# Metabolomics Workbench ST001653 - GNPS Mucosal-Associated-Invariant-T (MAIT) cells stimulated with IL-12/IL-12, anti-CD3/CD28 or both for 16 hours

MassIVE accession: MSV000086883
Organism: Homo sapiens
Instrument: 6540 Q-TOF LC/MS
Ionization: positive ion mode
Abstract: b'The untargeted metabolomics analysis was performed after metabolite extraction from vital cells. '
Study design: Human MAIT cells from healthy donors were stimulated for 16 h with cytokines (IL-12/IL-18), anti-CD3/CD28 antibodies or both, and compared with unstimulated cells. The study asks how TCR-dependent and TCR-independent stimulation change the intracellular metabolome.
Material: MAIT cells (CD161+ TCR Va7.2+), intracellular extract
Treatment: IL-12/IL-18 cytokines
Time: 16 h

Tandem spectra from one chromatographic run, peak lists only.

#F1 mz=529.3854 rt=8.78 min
484.415  100, 83.085  43
529.383  35, 97.028  31
146.114  29, 276.987  25
412.461  24, 400.962  19
104.940  15, 483.858  13
446.950  10, 80.949  9
115.990  8, 446.676  7
354.976  7, 391.832  6
389.656  6, 268.090  5
353.227  3

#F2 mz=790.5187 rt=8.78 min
733.359  100, 790.523  85
467.346  81, 513.222  71
593.688  58, 760.092  57
603.033  53, 609.474  47
257.281  43, 193.980  41
699.695  39, 451.862  36
431.477  33, 219.171  29
613.784  28, 758.397  25
747.929  25, 639.098  23
584.660  22, 684.671  19
544.022  18, 568.659  17
410.816  14, 564.077  13
541.908  13, 773.578  10
677.974  9, 622.037  9
639.131  7, 760.186  7
626.217  6, 480.186  6
513.321  4

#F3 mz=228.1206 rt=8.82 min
84.080  100, 163.870  49
86.061  47, 151.034  44
84.958  41, 195.097  39
145.932  35, 148.908  35
125.057  30, 156.889  27
102.093  23, 86.945  22
165.965  19, 100.969  14
169.883  9, 169.078  8
148.929  7, 145.050  6

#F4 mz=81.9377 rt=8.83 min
81.937  100, 74.506  4

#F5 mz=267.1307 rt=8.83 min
238.835  100, 249.118  72
122.080  63, 224.030  54
97.969  54, 93.065  46
203.917  29, 267.132  27
221.883  15, 160.891  14
86.970  12, 185.181  10
238.876  10, 238.895  5
98.015  2

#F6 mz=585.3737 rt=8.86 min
585.372  100, 184.169  43
284.185  28, 285.189  11
110.067  7, 385.266  6
123.117  5, 540.829  5
535.246  4, 253.149  4
126.052  4, 411.280  4
448.337  4, 512.161  3
464.798  3, 203.115  3
454.234  2, 287.279  2
434.780  2, 202.107  2
274.027  2, 184.226  1
339.057  1, 450.791  1
284.316  1

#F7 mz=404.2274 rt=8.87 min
353.253  100, 404.229  98
270.053  88, 334.729  80
255.807  64, 324.761  58
327.135  58, 103.062  51
304.136  49, 320.202  47
80.948  41, 247.083  40
255.873  38, 294.141  37
265.106  36, 325.222  36
305.151  34, 179.046  27
85.065  26, 346.208  19
144.829  19, 250.072  17
340.779  17, 327.167  16
62.057  16, 363.800  15
159.060  14, 389.053  14
249.848  14, 346.888  12
327.268  11, 80.974  10
179.059  10, 346.027  9
295.161  7, 340.804  6

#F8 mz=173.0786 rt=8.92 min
96.961  100, 90.903  38
101.940  38, 112.916  35
139.114  32, 111.043  29
86.951  19, 97.967  19
72.986  17, 73.944  17
92.900  13, 132.929  11
74.095  8, 101.030  7
173.075  6, 166.908  6
131.928  6, 149.079  5
114.070  4, 97.017  3
112.964  3, 101.986  2

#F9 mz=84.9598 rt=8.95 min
84.962  100, 85.005  8

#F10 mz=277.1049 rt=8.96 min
100.990  100, 127.086  91
145.017  77, 189.866  62
259.083  56, 259.111  52
81.033  52, 196.861  43
192.884  36, 130.085  30
80.947  29, 70.073  12
198.832  10, 101.033  5
127.135  5, 189.909  4
101.105  4, 145.078  4
196.908  4, 81.072  3
128.165  3

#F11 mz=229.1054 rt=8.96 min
84.960  100, 102.055  46
109.064  29, 212.946  20
172.935  18, 156.887  16
117.029  14, 229.102  9
164.084  9, 85.011  4
102.993  3, 199.157  3

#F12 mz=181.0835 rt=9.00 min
97.968  100, 96.938  13
78.965  11, 91.054  9
121.084  8, 101.949  7
98.966  6, 100.932  6
108.976  4, 98.124  3

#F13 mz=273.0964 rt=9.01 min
217.106  100, 110.973  81
137.963  73, 149.917  66
136.925  57, 190.874  48
116.067  43, 96.960  34
138.052  29, 164.869  11
219.069  8, 217.162  7
111.003  7, 205.259  7
147.033  6, 111.028  5
224.807  4, 138.075  4
138.013  3, 190.910  3
217.192  3, 138.098  3

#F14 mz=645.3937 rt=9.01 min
628.390  100, 627.366  75
548.185  68, 342.164  65
482.791  57, 612.009  57
629.681  51, 504.151  47
598.620  43, 584.616  37
364.996  37, 492.029  30
589.186  27, 461.796  23
453.743  19, 594.891  17
547.495  16, 504.180  16
620.081  14, 351.256  13
628.847  13, 486.934  10
522.846  9, 627.687  7
513.319  5, 619.628  5
598.691  5, 482.852  4

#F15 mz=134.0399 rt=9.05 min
121.087  100, 92.903  99
60.949  97, 85.089  91
60.983  45, 120.080  44
85.115  8, 121.130  6
120.112  5, 63.050  3

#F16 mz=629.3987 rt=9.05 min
629.396  100, 385.266  37
572.547  20, 482.333  15
328.206  14, 489.270  14
142.086  14, 525.247  12
116.045  12, 494.051  11
148.983  9, 535.299  8
249.781  8, 449.695  7
548.722  7, 530.217  6
556.564  5, 270.980  4
285.305  4, 543.323  3
487.871  3, 482.379  2
613.181  2, 329.676  2
517.517  2, 249.811  1
513.449  1, 525.318  1
572.659  1, 116.077  1
482.461  1

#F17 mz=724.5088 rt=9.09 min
724.506  100, 341.237  16
632.162  12, 695.018  10
705.219  10, 706.777  8
140.142  7, 670.675  6
689.854  6, 590.768  5
665.286  5, 634.103  5
681.756  4, 624.420  3
164.155  3, 685.148  3
692.663  3, 679.354  2
590.843  2, 674.626  2
595.877  2, 632.701  2
341.312  1, 665.628  1
590.870  1, 705.314  1
159.043  1, 324.780  1

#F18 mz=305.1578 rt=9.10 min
305.156  100, 90.975  90
116.015  87, 102.055  68
239.851  41, 202.052  41
272.132  38, 236.820  36
230.869  34, 137.962  32
175.049  32, 250.052  30
226.828  17, 98.063  11
296.903  10, 132.162  10
91.013  8, 247.998  6
247.909  4, 102.097  4
215.161  4, 91.043  2

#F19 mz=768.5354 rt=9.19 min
768.536  100, 724.541  14
712.399  10, 656.266  10
102.092  10, 137.155  7
715.729  7, 140.064  5
722.649  5, 278.938  3
724.592  3, 586.369  3
601.079  2, 736.395  2
549.659  2, 428.021  2
186.828  2, 140.084  1
737.188  1, 719.863  1
715.804  1, 755.102  1
414.392  1, 137.178  1

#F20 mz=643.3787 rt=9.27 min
643.378  100, 540.717  9
185.169  9, 261.114  6
525.291  6, 184.168  6
342.192  5, 483.061  5
628.382  4, 386.275  4
553.696  4, 501.256  3
536.083  3, 166.156  3
556.637  2, 136.061  2
627.384  2, 70.063  2
331.911  2, 595.495  2
97.027  2, 395.941  1
596.771  1, 512.732  1
472.516  1, 541.808  1
587.119  1, 530.859  1
600.020  1, 260.175  1
371.300  1, 318.149  1
495.741  1, 545.057  1
260.882  1

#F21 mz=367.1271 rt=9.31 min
277.095  100, 321.121  95
189.042  83, 233.066  33
333.861  23, 145.016  20
312.831  18, 100.994  17
95.084  17, 310.852  14
208.860  14, 190.050  12
90.976  10, 322.015  7
363.290  7, 235.065  7
189.079  7, 349.179  6
321.348  6, 321.331  6
215.059  4, 322.146  4
321.703  4, 277.984  3
95.106  3, 259.128  2

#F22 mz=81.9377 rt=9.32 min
81.938  100, 72.549  19

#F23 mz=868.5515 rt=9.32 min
868.551  100, 862.368  10
649.841  10, 750.673  9
842.900  7, 284.178  7
824.259  7, 184.167  7
862.336  5, 808.228  5
84.078  4, 768.456  4
823.945  3, 791.644  3
744.063  3, 327.231  3
567.362  3, 284.200  2
818.610  2, 804.499  2
851.911  2, 682.583  1
831.863  1, 856.281  1
95.990  1, 853.077  1
408.269  1, 347.226  1
434.096  1

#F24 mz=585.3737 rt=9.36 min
585.373  100, 102.091  14
202.106  10, 385.266  3
286.043  3, 81.068  3
487.221  3, 166.157  3
62.060  3, 203.111  2
486.365  2, 80.947  2
485.350  2, 103.095  2
285.185  2, 485.310  2
470.753  2, 402.211  1
448.743  1, 569.307  1
228.118  1, 84.082  1
302.196  1, 523.642  1
285.152  1, 185.172  1
494.256  1, 467.321  1
492.744  1, 102.133  1
324.210  1, 260.766  1
302.212  1

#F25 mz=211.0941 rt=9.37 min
96.961  100, 152.979  59
99.943  48, 98.975  31
125.011  28, 174.878  28
100.991  26, 131.926  22
118.919  21, 124.963  15
105.044  6, 116.089  5
97.000  5, 153.016  5
97.014  4, 99.969  3
131.953  3, 116.115  3
202.206  2

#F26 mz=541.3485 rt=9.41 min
541.346  100, 202.108  36
123.117  32, 398.282  16
140.141  15, 341.243  14
375.758  13, 314.900  11
145.047  10, 464.738  9
369.948  7, 243.119  7
497.892  6, 294.839  6
424.095  6, 157.094  6
427.777  5, 429.962  4
443.332  3, 442.332  3
534.644  3, 442.123  2
431.245  2, 210.971  2
526.225  2, 497.749  2
284.183  2, 539.005  1
423.312  1, 202.171  1

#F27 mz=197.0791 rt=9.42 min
96.960  100, 124.967  76
113.962  65, 86.967  38
102.945  37, 140.863  31
121.952  25, 123.080  23
84.958  23, 118.921  23
136.060  15, 158.926  14
128.986  11, 118.933  7
128.996  6, 177.781  6
96.989  6, 113.991  4
125.018  4, 115.131  3
140.893  3, 125.041  3
102.976  2, 102.990  2

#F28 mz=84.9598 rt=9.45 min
76.737  100, 64.007  48

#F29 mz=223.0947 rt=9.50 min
84.079  100, 143.093  81
137.965  76, 128.040  57
138.931  53, 178.119  37
206.122  34, 172.926  33
151.921  29, 193.082  24
147.063  18, 138.950  14
202.934  13, 133.916  11
137.992  10, 123.111  7
206.158  5, 84.116  5
139.024  5, 138.017  5
143.140  5, 206.183  4
184.888  4, 128.064  3
178.176  3, 138.991  3
172.962  2

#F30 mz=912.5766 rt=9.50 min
912.574  100, 806.258  12
885.378  11, 848.435  7
855.174  6, 329.214  6
857.514  6, 611.391  6
669.446  6, 907.836  4
885.532  4, 896.654  4
820.755  4, 820.835  4
793.182  4, 887.485  3
278.349  3, 867.435  3
876.900  3, 749.396  3
888.279  2, 874.838  2
874.430  2, 808.549  2
812.481  2, 807.796  2
820.788  2, 813.041  2

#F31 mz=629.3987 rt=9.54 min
629.399  100, 246.135  13
563.294  9, 102.089  6
189.074  6, 567.320  6
328.096  5, 586.053  5
456.661  4, 593.329  3
330.015  3, 529.387  3
586.635  2, 435.826  2
602.246  2, 434.844  2
532.849  2, 594.773  1
593.371  1, 429.333  1
563.367  1, 386.267  1
312.356  1, 596.852  1
251.071  1, 500.928  1
595.737  1, 586.681  1
560.000  1

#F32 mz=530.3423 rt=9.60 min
170.154  100, 474.747  23
183.157  17, 467.768  16
167.035  16, 418.752  15
171.154  15, 233.054  15
442.743  14, 467.348  13
341.017  13, 440.829  9
354.876  9, 476.701  8
249.028  8, 218.982  7
480.338  6, 369.977  6
302.842  6, 286.187  5
530.338  4, 451.313  4
467.847  4, 168.147  3
358.149  2, 468.691  2

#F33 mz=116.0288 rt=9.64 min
68.007  100, 70.064  91
72.986  68, 74.929  55
90.900  30, 104.940  28
75.002  11, 90.032  10
68.043  7, 70.098  6
104.959  5

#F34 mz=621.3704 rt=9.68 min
621.369  100, 184.168  54
298.198  23, 84.043  6
536.644  6, 369.177  5
291.024  5, 444.886  5
603.897  5, 493.661  5
308.086  4, 299.208  4
559.804  3, 467.344  3
524.825  3, 434.823  3
586.034  3, 360.245  3
545.614  3, 468.352  2
486.815  2, 185.167  2
402.896  2, 420.385  2
430.726  2, 549.800  1
578.387  1

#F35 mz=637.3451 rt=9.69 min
637.344  100, 547.405  21
512.926  19, 523.859  17
185.170  14, 298.197  13
602.848  12, 496.746  10
370.218  9, 544.621  6
157.203  6, 493.103  5
184.180  4, 603.999  4
495.548  4, 286.806  3
546.871  3, 506.485  3
602.799  3, 357.128  2
424.826  2, 602.896  2
544.390  2, 543.217  2
493.127  2

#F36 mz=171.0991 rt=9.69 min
90.901  100, 101.940  72
97.967  56, 145.047  55
88.952  52, 84.959  34
86.950  33, 67.053  31
96.960  30, 89.938  29
88.979  29, 130.931  25
120.952  22, 102.057  18
72.936  18, 89.904  16
145.069  10, 90.928  6
84.979  5, 90.944  4
141.120  3, 86.975  3
145.098  2, 145.112  2
130.969  2, 96.986  2

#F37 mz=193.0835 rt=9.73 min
102.093  100, 107.072  79
83.084  66, 67.945  57
124.965  49, 82.011  46
154.000  45, 86.988  30
134.891  25, 83.988  11
124.990  9, 102.124  8
107.115  6, 83.117  6
74.037  6, 94.100  5
67.970  5, 87.019  4

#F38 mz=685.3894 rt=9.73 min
685.389  100, 285.185  42
682.313  31, 99.042  31
571.441  31, 284.184  30
666.897  22, 544.454  20
653.329  19, 517.194  17
563.007  16, 635.880  15
508.424  14, 283.984  13
444.864  11, 123.115  10
228.130  10, 650.801  10
175.119  9, 636.083  8
585.578  8, 587.136  8
390.979  8, 604.485  7
504.797  6, 681.774  5
321.865  5, 285.229  5
485.283  4, 378.901  3
634.496  3, 682.385  3
408.766  3, 285.262  3
553.385  3

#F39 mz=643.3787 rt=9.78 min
643.377  100, 93.068  18
260.111  15, 539.046  11
518.515  11, 510.718  10
495.842  8, 398.797  8
519.744  6, 486.917  5
453.044  5, 381.742  5
497.186  5, 493.088  4
80.946  4, 626.824  4
461.222  4, 478.767  3
392.824  3, 496.415  3
466.868  3, 133.176  3
608.950  2, 379.103  2
496.911  2, 385.267  2

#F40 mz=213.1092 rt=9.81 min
96.961  100, 126.983  82
79.055  60, 151.030  51
97.971  50, 140.918  46
81.069  38, 123.115  34
84.971  23, 213.107  15
173.035  11, 127.016  8
127.045  4, 140.975  4
98.015  3
